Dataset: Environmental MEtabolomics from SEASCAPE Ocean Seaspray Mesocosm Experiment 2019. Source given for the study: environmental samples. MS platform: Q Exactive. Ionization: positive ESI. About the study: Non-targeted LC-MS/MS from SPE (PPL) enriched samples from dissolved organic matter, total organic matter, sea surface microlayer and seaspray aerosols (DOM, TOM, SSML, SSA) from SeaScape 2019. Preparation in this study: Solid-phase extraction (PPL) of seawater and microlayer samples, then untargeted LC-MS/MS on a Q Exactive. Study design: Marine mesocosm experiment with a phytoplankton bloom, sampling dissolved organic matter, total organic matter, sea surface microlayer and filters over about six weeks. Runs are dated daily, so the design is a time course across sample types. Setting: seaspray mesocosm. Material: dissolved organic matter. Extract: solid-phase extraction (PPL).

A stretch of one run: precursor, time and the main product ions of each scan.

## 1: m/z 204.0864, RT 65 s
#ProductMz	RA
83.049	4
84.044	46
98.060	7
126.055	100
126.091	6
128.070	5
138.055	21
140.071	6
144.066	16
154.086	9
158.117	4
162.076	6
168.065	5
176.070	7
176.107	11
186.054	5
186.076	5

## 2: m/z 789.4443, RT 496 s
#ProductMz	RA
789.445	100

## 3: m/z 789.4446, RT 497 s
#ProductMz	RA
789.444	100

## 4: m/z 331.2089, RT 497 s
#ProductMz	RA
229.182	1
331.209	100

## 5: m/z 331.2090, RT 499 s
#ProductMz	RA
229.183	1
331.210	100

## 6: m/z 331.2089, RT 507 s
#ProductMz	RA
114.091	2
331.209	100

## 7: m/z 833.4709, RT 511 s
#ProductMz	RA
833.471	100

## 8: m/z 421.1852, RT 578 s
#ProductMz	RA
95.049	38
109.064	38
121.065	43
121.101	41
135.081	58
139.075	33
157.101	34
161.096	35
163.075	34
173.096	37
189.091	33
213.092	38
213.128	40
227.107	36
231.102	39
241.123	45
245.118	38
269.117	57
269.153	42
271.133	38
287.127	35
297.114	44
297.150	38
301.144	35
311.129	37
315.162	33
325.144	38
329.141	45
343.120	43
343.157	38
346.853	100
361.127	38
377.159	36
388.862	64
403.137	36
403.178	44

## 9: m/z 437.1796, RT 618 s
#ProductMz	RA
99.043	11
119.085	13
123.080	12
133.064	10
135.080	12
139.075	11
145.101	10
147.079	11
149.023	11
151.074	13
153.054	13
161.095	15
163.074	11
165.090	11
167.070	10
175.075	10
187.111	14
189.091	13
191.069	11
193.048	20
203.069	12
231.102	12
243.102	12
243.137	14
253.086	10
257.117	21
267.099	11
271.130	11
299.125	13
345.128	10
359.148	12
373.164	11
437.177	100

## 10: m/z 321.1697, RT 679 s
#ProductMz	RA
119.085	41
133.101	46
135.080	61
157.101	46
159.080	47
161.096	42
163.075	44
173.096	73
173.132	47
177.091	58
187.112	58
189.128	45
199.112	43
201.090	96
203.107	42
215.107	76
215.142	75
219.101	67
219.138	48
229.086	88
229.122	64
233.115	100
243.101	53
243.137	71
247.096	43
247.133	49
257.154	62
261.109	93
261.147	96
275.164	75
285.148	49
289.107	45
289.145	45
293.117	42
293.152	43
303.159	99

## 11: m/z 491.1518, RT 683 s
#ProductMz	RA
177.090	4
193.048	5
227.052	5
255.083	5
277.068	36
375.068	100
491.146	76

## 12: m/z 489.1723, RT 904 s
#ProductMz	RA
83.048	5
93.069	5
97.064	7
107.085	5
119.084	7
121.101	5
133.101	6
135.079	8
135.116	7
149.022	16
151.074	7
159.116	5
161.094	5
173.095	8
330.063	4
417.242	11
489.165	100

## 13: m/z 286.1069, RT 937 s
#ProductMz	RA
212.149	10
242.111	14
268.096	100

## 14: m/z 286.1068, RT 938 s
#ProductMz	RA
214.087	6
258.076	8
268.097	61
286.105	100

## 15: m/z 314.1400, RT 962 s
#ProductMz	RA
268.096	100
286.107	93

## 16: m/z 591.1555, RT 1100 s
#ProductMz	RA
139.073	10
155.068	8
197.115	5
213.110	10
313.199	5
329.193	8
371.240	21
427.268	6
429.282	100
499.150	6
591.156	17

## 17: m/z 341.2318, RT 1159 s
#ProductMz	RA
63.093	3
96.095	3
107.085	5
115.005	3
119.086	3
121.101	5
128.077	3
133.101	5
147.116	3
149.023	4
161.096	3
169.101	6
171.116	3
176.036	3
185.132	4
193.049	7
193.102	3
197.097	3
199.112	5
204.093	3
239.108	4
253.158	6
267.174	5
269.033	3
279.798	3
281.153	10
281.189	5
291.212	6
295.204	5
309.147	5
309.185	5
323.112	4
323.202	3
341.229	100

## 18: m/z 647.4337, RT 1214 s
#ProductMz	RA
68.101	2
77.058	2
98.058	2
103.113	2
121.100	2
121.144	2
124.102	2
127.128	2
133.101	2
138.907	2
143.882	2
203.951	2
243.886	2
360.322	2
408.379	3
419.225	4
469.315	2
527.353	12
568.636	3
647.434	100

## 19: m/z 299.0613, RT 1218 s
#ProductMz	RA
104.093	45
155.037	48
159.116	58
171.116	46
195.117	46
199.147	53
225.125	100
225.162	58
239.104	48
239.142	70
243.749	46
253.123	47
264.221	53
267.230	46
271.854	52
290.760	55

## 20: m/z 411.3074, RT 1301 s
#ProductMz	RA
58.918	1
74.027	1
76.985	1
83.069	2
88.872	2
90.994	2
95.085	3
107.951	1
109.100	2
121.101	2
145.158	1
170.917	2
207.877	2
304.270	2
338.160	1
397.985	1
407.996	2
411.308	100

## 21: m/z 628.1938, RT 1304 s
#ProductMz	RA
52.979	6
55.001	5
62.045	5
76.898	5
89.060	5
101.900	6
105.864	6
125.885	6
135.100	6
144.102	12
144.855	5
171.172	5
203.102	5
223.984	6
236.149	100
288.978	6
400.304	16
418.314	32
428.338	22
446.348	68
540.650	6
616.932	7

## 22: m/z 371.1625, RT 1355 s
#ProductMz	RA
71.992	2
80.106	2
102.972	3
128.862	3
157.083	3
255.085	3
278.745	3
328.062	3
340.391	3
371.163	100

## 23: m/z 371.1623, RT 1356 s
#ProductMz	RA
53.977	2
55.046	2
78.001	3
89.059	5
90.013	2
157.081	2
163.043	3
176.963	3
227.939	4
229.744	2
240.231	2
329.191	5
359.997	4
371.163	100

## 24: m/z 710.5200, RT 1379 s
#ProductMz	RA
65.985	6
102.937	5
110.980	5
167.064	5
248.080	5
248.103	6
286.347	5
370.971	5
385.145	9
439.199	12
440.205	40
441.206	27
495.265	27
496.269	85
497.271	100
552.328	16
553.335	26
607.386	5
673.022	5

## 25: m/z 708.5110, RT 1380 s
#ProductMz	RA
236.150	9
328.081	5
383.140	7
439.202	38
495.265	100
551.329	21

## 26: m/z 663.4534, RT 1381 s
#ProductMz	RA
227.200	4
327.077	5
383.141	30
384.144	5
439.203	77
440.206	16
495.266	100
496.269	27
551.328	6

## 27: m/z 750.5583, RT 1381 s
#ProductMz	RA
71.085	13
85.100	7
175.217	4
257.106	4
327.078	100
453.219	97
524.258	4
564.160	4
579.360	46
647.977	5
705.489	9

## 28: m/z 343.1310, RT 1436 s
#ProductMz	RA
106.848	4
180.075	4
292.175	4
295.864	4
343.132	100

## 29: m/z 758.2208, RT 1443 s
#ProductMz	RA
91.057	46
122.075	7
149.044	24
153.049	6
159.922	6
167.055	71
207.763	7
221.082	11
225.043	36
239.094	35
251.873	7
278.900	8
281.050	16
285.007	8
299.061	100
322.041	7
344.975	38
359.029	61
362.109	11
415.033	7

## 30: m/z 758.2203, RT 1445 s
#ProductMz	RA
73.046	8
91.057	36
114.072	7
125.985	5
142.960	5
149.045	26
167.055	48
182.097	6
196.165	5
221.083	8
225.042	37
227.018	9
229.881	5
239.094	25
281.050	12
285.008	11
299.061	100
303.019	8
342.997	5
344.975	31
348.278	5
359.028	65
415.034	5
525.269	5
546.749	6
635.846	5

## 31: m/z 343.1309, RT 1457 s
#ProductMz	RA
85.922	5
88.067	5
99.930	4
153.028	4
199.169	5
201.077	5
305.334	5
343.132	100
